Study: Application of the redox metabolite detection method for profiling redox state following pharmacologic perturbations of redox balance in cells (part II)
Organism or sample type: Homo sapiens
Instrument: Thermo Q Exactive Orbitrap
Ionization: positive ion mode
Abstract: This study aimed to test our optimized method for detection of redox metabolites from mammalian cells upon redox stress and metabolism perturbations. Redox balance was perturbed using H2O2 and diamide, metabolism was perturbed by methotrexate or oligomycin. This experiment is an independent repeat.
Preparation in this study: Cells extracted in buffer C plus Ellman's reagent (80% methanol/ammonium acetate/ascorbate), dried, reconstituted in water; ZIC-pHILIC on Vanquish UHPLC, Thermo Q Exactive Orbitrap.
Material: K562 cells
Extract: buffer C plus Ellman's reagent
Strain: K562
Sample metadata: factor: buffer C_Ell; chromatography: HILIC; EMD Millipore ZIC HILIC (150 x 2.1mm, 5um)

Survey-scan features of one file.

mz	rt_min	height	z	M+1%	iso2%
79.021	14.10	8.8e4	-	-	-
198.097	14.10	8.2e4	-	-	-
697.451	14.14	8.6e5	1	31	-
219.108	14.14	7.8e5	-	-	-
157.108	14.14	5.5e5	-	-	-
714.558	14.14	5.5e5	-	-	-
175.055	14.14	4.5e5	-	-	-
114.102	14.14	2.5e5	-	-	-
174.803	14.14	1.8e5	-	-	-
175.437	14.14	1.8e5	-	-	-
234.185	14.14	1.6e5	-	-	-
175.371	14.14	1.5e5	-	-	-
73.063	14.14	1.5e5	-	-	-
87.079	14.14	1.3e5	-	-	-
131.129	14.14	1.0e5	-	-	-
174.865	14.14	9.1e4	-	-	-
184.123	14.14	8.0e4	-	-	-
341.002	14.14	7.4e4	-	-	-
175.058	14.18	6.3e5	-	-	-
175.107	14.18	5.5e5	-	-	-
371.199	14.18	4.0e5	-	-	-
292.197	14.18	3.2e5	-	-	-
828.252	14.18	2.3e5	-	-	-
735.398	14.18	1.8e5	-	-	-
180.074	14.18	1.5e5	-	-	-
131.101	14.18	1.1e5	-	-	-
188.176	14.18	1.0e5	-	-	-
589.287	14.18	8.2e4	-	-	-
393.193	14.21	5.4e5	-	-	-
710.219	14.21	2.8e5	-	-	-
175.145	14.21	2.4e5	-	-	-
359.238	14.21	1.9e5	-	-	-
714.975	14.21	1.4e5	-	-	-
114.055	14.21	7.0e4	-	-	-
779.605	14.25	1.9e5	-	-	-
358.184	14.25	1.3e5	-	-	-
172.152	14.25	1.1e5	-	-	-
583.269	14.25	9.0e4	-	-	-
328.010	14.25	8.7e4	-	-	-
621.443	14.28	2.3e5	-	-	-
469.189	14.28	2.1e5	-	-	-
295.077	14.28	1.9e5	-	-	-
393.181	14.28	1.7e5	-	-	-
235.097	14.28	1.6e5	-	-	-
368.195	14.28	1.5e5	-	-	-
174.803	14.28	9.5e4	-	-	-
175.437	14.28	8.8e4	-	-	-
421.334	14.28	8.4e4	-	-	-
219.082	14.32	7.0e5	1	10	-
238.114	14.32	3.8e5	-	-	-
254.092	14.32	2.4e5	-	-	-
198.104	14.32	1.7e5	-	-	-
175.135	14.32	1.5e5	-	-	-
409.157	14.32	1.3e5	-	-	-
252.996	14.32	1.1e5	-	-	-
295.064	14.32	9.8e4	-	-	-
259.074	14.32	9.0e4	-	-	-
231.076	14.32	8.9e4	-	-	-
250.187	14.32	7.4e4	-	-	-
415.162	14.32	5.6e4	-	-	-
317.059	14.36	2.3e5	-	-	-
621.192	14.36	1.5e5	-	-	-
491.171	14.36	1.3e5	-	-	-
241.064	14.36	1.3e5	-	-	-
391.283	14.36	9.0e4	-	-	-
146.171	14.36	4.6e4	-	-	-
415.175	14.39	1.2e5	-	-	-
317.046	14.39	9.3e4	-	-	-
235.169	14.39	9.2e4	-	-	-
100.112	14.39	7.6e4	-	-	-
138.102	14.39	6.5e4	-	-	-
120.065	14.39	6.2e4	-	-	-
659.898	14.39	5.6e4	-	-	-
178.126	14.39	5.1e4	-	-	-
290.268	14.39	5.1e4	-	-	-
98.984	14.39	4.7e4	-	-	-
215.222	14.43	1.3e5	-	-	-
252.162	14.43	1.3e5	-	-	-
147.162	14.43	1.2e5	-	-	-
621.692	14.43	1.1e5	-	-	-
779.518	14.43	7.7e4	-	-	-
90.091	14.43	7.2e4	-	-	-
139.123	14.43	6.7e4	-	-	-
235.047	14.43	6.5e4	-	-	-
400.243	14.43	6.4e4	-	-	-
172.096	14.43	5.6e4	-	-	-
313.074	14.43	5.1e4	-	-	-
311.042	14.43	4.9e4	-	-	-
235.056	14.43	4.8e4	-	-	-
208.169	14.47	1.3e5	-	-	-
237.080	14.47	1.3e5	-	-	-
183.078	14.47	1.2e5	-	-	-
139.050	14.47	7.4e4	-	-	-
529.971	14.47	7.1e4	-	-	-
325.046	14.47	6.0e4	-	-	-
333.023	14.47	5.8e4	-	-	-
146.159	14.47	5.4e4	-	-	-
339.028	14.47	4.8e4	-	-	-
195.101	14.50	1.0e5	-	-	-
339.040	14.50	7.7e4	-	-	-
268.103	14.50	5.0e4	-	-	-
399.346	14.54	5.5e4	-	-	-
154.086	14.54	5.4e4	-	-	-
136.931	14.54	5.0e4	-	-	-
714.475	14.57	1.1e5	-	-	-
339.344	14.57	9.5e4	-	-	-
325.142	14.57	9.1e4	-	-	-
122.096	14.57	7.4e4	-	-	-
125.090	14.57	6.5e4	-	-	-
128.070	14.57	6.2e4	-	-	-
828.086	14.57	5.6e4	-	-	-
177.957	14.61	6.4e4	-	-	-
362.984	14.61	6.2e4	-	-	-
827.920	14.61	5.5e4	-	-	-
175.182	14.61	4.7e4	-	-	-
244.190	14.65	9.3e4	-	-	-
207.174	14.68	4.7e4	-	-	-
200.184	14.68	4.5e4	-	-	-
158.913	14.72	4.9e4	-	-	-
714.891	14.76	6.8e4	-	-	-
521.063	14.76	5.3e4	-	-	-
175.127	14.83	1.1e5	-	-	-
714.474	14.87	7.4e4	-	-	-
220.925	14.87	5.6e4	-	-	-
212.105	14.87	4.7e4	-	-	-
97.991	14.90	1.3e5	-	-	-
266.966	14.90	9.5e4	-	-	-
709.646	14.90	6.8e4	-	-	-
156.077	14.94	3.2e5	-	-	-
714.558	14.94	1.1e5	-	-	-
262.906	14.94	9.0e4	-	-	-
828.087	14.94	5.5e4	-	-	-
180.086	14.94	5.2e4	-	-	-
284.888	14.94	4.6e4	-	-	-
142.948	15.01	4.0e5	-	-	-
621.693	15.05	7.2e4	-	-	-
147.076	15.05	5.7e4	-	-	-
212.084	15.05	4.7e4	-	-	-
217.950	15.09	8.9e4	-	-	-
127.039	15.09	6.2e4	-	-	-
146.159	15.09	5.7e4	-	-	-
166.086	15.09	5.4e4	-	-	-
226.904	15.09	5.0e4	-	-	-
239.932	15.09	4.8e4	-	-	-
260.879	15.12	4.5e4	-	-	-
714.641	15.16	9.6e4	-	-	-
621.317	15.19	1.2e5	-	-	-
198.905	15.23	8.4e4	-	-	-
131.162	15.27	4.7e4	-	-	-
714.641	15.34	1.3e5	-	-	-
714.557	15.34	9.0e4	-	-	-
163.075	15.34	7.3e4	-	-	-
124.041	15.34	4.6e4	-	-	-
828.087	15.34	4.5e4	-	-	-
709.648	15.38	6.6e4	-	-	-
141.051	15.38	5.1e4	-	-	-
96.957	15.38	5.0e4	-	-	-
238.897	15.38	5.0e4	-	-	-
827.919	15.41	4.9e4	-	-	-
125.071	15.52	9.4e4	-	-	-
621.191	15.52	7.7e4	2	75	-
428.274	15.52	7.1e4	-	-	-
214.099	15.52	7.0e4	-	-	-
152.047	15.56	9.4e5	1	6	31
339.263	15.56	9.0e5	-	-	-
430.000	15.56	3.3e5	1	18	-
284.196	15.56	3.2e5	-	-	-
191.164	15.56	1.5e5	-	-	-
171.138	15.56	1.5e5	-	-	-
194.117	15.56	1.4e5	-	-	-
199.169	15.56	1.4e5	-	-	-
240.142	15.56	1.4e5	-	-	-
126.055	15.56	1.3e5	-	-	-
151.096	15.56	1.2e5	-	-	-
158.096	15.56	1.1e5	-	-	-
218.984	15.56	1.1e5	-	-	-
383.398	15.56	1.0e5	-	-	-
203.183	15.56	9.8e4	-	-	-
164.067	15.56	9.1e4	-	-	-
205.085	15.56	9.1e4	-	-	-
150.112	15.56	9.1e4	-	-	-
220.133	15.56	8.9e4	-	-	-
169.133	15.56	8.7e4	-	-	-
120.102	15.56	8.4e4	-	-	-
139.018	15.56	7.4e4	-	-	-
166.107	15.56	7.3e4	-	-	-
146.159	15.56	7.3e4	-	-	-
177.039	15.56	7.2e4	-	-	-
222.920	15.56	6.8e4	-	-	-
238.180	15.56	6.6e4	-	-	-
148.060	15.56	6.3e4	-	-	-
251.185	15.56	6.1e4	-	-	-
458.031	15.56	6.0e4	-	-	-
146.171	15.56	5.9e4	-	-	-
218.186	15.56	5.6e4	-	-	-
141.091	15.56	5.5e4	-	-	-
149.059	15.56	5.3e4	-	-	-
168.147	15.56	5.3e4	-	-	-
177.054	15.56	5.3e4	-	-	-
178.122	15.56	4.8e4	-	-	-
